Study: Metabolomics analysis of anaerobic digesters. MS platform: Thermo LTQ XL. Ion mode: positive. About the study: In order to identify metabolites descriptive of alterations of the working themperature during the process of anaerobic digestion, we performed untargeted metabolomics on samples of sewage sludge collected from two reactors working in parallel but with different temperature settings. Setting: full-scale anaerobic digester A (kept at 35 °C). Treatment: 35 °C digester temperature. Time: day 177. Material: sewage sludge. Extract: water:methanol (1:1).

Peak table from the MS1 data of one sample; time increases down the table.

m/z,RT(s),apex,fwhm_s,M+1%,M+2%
272.258,400,7.1e4,12,-,-
274.252,400,3.1e4,14,-,-
330.311,400,2.4e4,12,-,-
274.309,400,1.3e4,15,-,-
274.282,401,9.1e4,15,-,-
274.255,401,2.7e4,13,-,-
274.293,402,3.3e4,14,-,-
356.352,402,2.2e4,31,-,-
112.050,402,1.5e4,14,-,-
340.393,402,1.4e4,9,-,-
391.352,402,1.1e4,20,-,-
286.273,402,8.8e3,13,-,-
318.278,402,8.8e3,7,-,-
342.373,402,7.5e3,9,-,-
242.284,402,1.7e5,29,16,-
527.384,402,1.7e4,17,-,-
81.987,402,1.6e4,18,-,-
164.106,402,1.6e4,26,-,-
260.258,402,1.3e4,13,-,-
536.326,402,1.3e4,7,-,-
585.425,402,1.1e4,12,103,-
273.262,402,1.0e4,13,-,-
223.074,402,8.9e3,22,-,-
298.346,403,8.8e3,9,-,-
521.334,403,8.5e3,35,-,-
60.044,404,3.1e5,8,-,-
284.098,404,3.8e4,16,19,-
258.242,404,2.6e4,12,-,-
274.340,404,1.7e4,16,-,-
556.404,404,1.2e4,11,69,-
316.321,404,9.5e3,25,-,-
246.242,405,8.7e4,16,17,-
363.329,405,1.1e4,18,-,-
331.340,405,1.1e4,21,-,-
643.468,405,9.2e3,10,89,-
312.362,406,1.4e4,9,-,-
274.209,406,1.3e4,13,-,-
207.159,406,1.1e4,41,-,-
399.358,406,9.2e3,17,-,-
123.091,407,1.6e5,28,-,-
